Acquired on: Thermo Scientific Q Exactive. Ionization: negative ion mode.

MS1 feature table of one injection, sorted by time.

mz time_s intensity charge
138.056 144 1.4e5 -
158.082 144 1.2e5 -
88.012 144 5.3e4 -
176.983 144 4.7e4 -
169.070 145 3.8e5 -
135.045 145 1.4e5 -
225.911 145 7.5e4 -
156.965 145 5.5e4 -
141.071 145 1.1e5 -
74.962 145 4.9e4 -
245.895 146 4.2e5 -
204.924 146 8.0e4 -
214.880 146 6.1e4 -
186.041 146 5.7e4 -
198.892 146 5.7e4 -
183.037 146 5.7e4 -
228.026 147 1.3e5 -
141.868 147 8.7e4 -
247.892 147 6.3e4 -
161.876 147 5.2e4 -
189.858 147 3.2e5 1
218.877 147 6.8e4 -
242.042 147 6.6e4 -
216.880 148 4.5e5 -
125.899 148 2.1e5 -
118.994 148 1.9e5 -
135.045 148 1.4e5 -
140.963 148 1.0e5 -
255.822 148 8.7e4 -
159.879 148 8.4e4 -
177.905 148 8.3e4 -
153.922 148 7.4e4 -
220.873 148 6.8e4 -
179.903 148 5.9e4 -
143.865 148 5.8e4 -
211.036 148 5.7e4 -
212.887 148 5.0e4 -
213.052 148 1.6e5 -
225.926 148 1.5e5 -
126.904 148 1.2e5 -
152.884 148 1.2e5 -
218.876 148 1.1e5 -
198.907 148 5.9e4 -
177.845 148 5.4e4 -
210.842 148 5.4e4 -
277.067 148 4.9e4 -
169.835 148 4.8e4 -
173.829 148 4.8e4 -
215.051 148 4.4e4 -
147.066 149 2.2e5 -
250.048 149 9.8e4 -
128.901 149 8.2e4 -
208.845 149 4.6e4 -
167.837 150 3.3e5 -
119.077 150 1.8e5 -
127.897 150 1.0e5 -
130.992 150 6.6e4 -
136.862 150 5.3e4 -
236.005 150 4.2e5 -
193.815 150 3.4e5 -
196.811 150 1.4e5 -
150.887 150 1.2e5 -
171.832 150 1.1e5 -
252.045 150 5.8e4 -
221.066 150 4.6e4 -
154.881 150 4.4e4 -
191.858 151 3.7e5 -
125.900 151 3.3e5 -
169.833 151 2.8e5 -
174.839 151 2.5e5 -
172.842 151 2.4e5 -
146.028 151 2.1e5 1
132.900 151 1.9e5 -
118.993 151 1.7e5 -
193.854 151 1.7e5 -
156.018 151 8.7e4 -
176.836 151 8.0e4 -
145.865 151 7.8e4 -
157.863 151 7.7e4 -
156.866 151 7.6e4 -
206.974 151 6.9e4 -
282.985 151 5.3e4 -
203.799 151 5.1e4 -
152.937 151 4.6e4 -
173.009 151 3.9e5 -
135.895 151 3.8e5 -
326.111 151 2.9e5 1
121.944 151 2.8e5 -
210.946 151 2.5e5 -
99.009 151 2.3e5 -
191.857 151 1.9e5 -
136.863 151 1.8e5 -
158.847 151 1.6e5 -
137.892 151 1.5e5 -
143.868 151 1.4e5 -
131.035 151 1.4e5 -
129.019 151 1.2e5 -
111.009 151 1.1e5 -
112.988 151 1.0e5 -
140.963 151 9.7e4 -
124.988 151 9.6e4 -
154.869 151 8.5e4 -
213.951 151 8.1e4 -
175.001 151 6.9e4 -
197.043 151 6.7e4 -
171.831 151 6.1e4 -
151.874 151 6.1e4 -
110.926 151 5.8e4 -
212.943 151 5.8e4 -
145.864 151 5.7e4 -
105.954 151 5.7e4 -
145.014 151 5.1e4 -
164.838 152 4.1e5 -
186.925 152 3.6e5 -
204.043 152 3.1e5 -
119.077 152 1.6e5 -
206.040 152 1.4e5 -
171.889 152 1.4e5 -
330.919 152 1.3e5 1
173.886 152 1.1e5 -
141.071 152 8.3e4 -
157.976 152 6.2e4 -
183.927 152 5.6e4 -
268.801 152 5.2e4 -
170.024 152 5.1e4 -
278.153 152 4.7e4 -
92.025 152 4.5e4 -
128.999 152 2.1e5 -
223.029 152 1.9e5 -
225.026 152 1.6e5 -
130.996 152 1.3e5 -
97.965 152 1.3e5 -
276.978 152 9.3e4 -
168.832 153 2.8e5 -
146.867 153 2.2e5 -
194.906 153 7.8e4 -
148.864 153 6.7e4 -
216.981 153 4.8e4 -
159.905 154 3.3e5 -
144.870 154 2.4e5 -
163.840 154 1.4e5 -
252.941 154 1.1e5 -
257.819 154 8.8e4 -
317.162 154 7.4e4 -
254.939 154 5.2e4 -
191.020 154 5.2e4 -
220.971 154 5.1e4 -
132.886 154 1.0e5 -
306.058 154 1.0e5 -
132.946 154 7.7e4 -
166.018 154 6.2e4 -
128.892 155 3.5e5 1
528.263 155 4.5e4 -
151.061 155 1.7e5 -
243.062 156 2.2e5 1
210.931 156 7.8e4 -
208.934 157 1.1e5 -
141.071 157 4.5e4 -
119.077 159 1.5e5 -
192.958 160 1.0e5 -
135.045 166 5.5e4 -
198.954 166 1.8e5 -
168.914 167 4.9e4 -
135.045 169 4.7e4 -
496.993 171 6.5e4 -
127.943 172 2.2e5 -
196.973 172 4.3e4 -
299.986 172 2.7e5 -
498.325 172 1.3e5 -
156.043 172 1.2e5 -
381.488 172 9.9e4 -
436.488 172 9.7e4 -
500.988 172 7.0e4 -
836.009 172 5.9e4 -
695.999 172 5.7e4 -
836.674 172 5.2e4 3
426.323 172 5.2e4 -
354.986 173 4.4e5 -
108.920 173 4.3e5 -
355.984 173 4.2e5 -
106.923 173 4.0e5 -
199.970 173 3.9e5 -
331.480 173 3.0e5 -
327.486 173 2.8e5 -
357.982 173 2.5e5 -
305.977 173 2.1e5 -
358.980 173 1.8e5 -
466.983 173 1.5e5 -
110.917 173 1.5e5 -
515.992 173 1.4e5 1
382.486 173 1.4e5 -
332.478 173 1.3e5 -
489.491 173 1.3e5 -
498.991 173 1.3e5 -
497.659 173 1.2e5 -
178.950 173 1.1e5 -
408.988 173 1.1e5 -
435.489 173 8.4e4 -
513.995 173 7.7e4 -
437.486 173 7.5e4 -
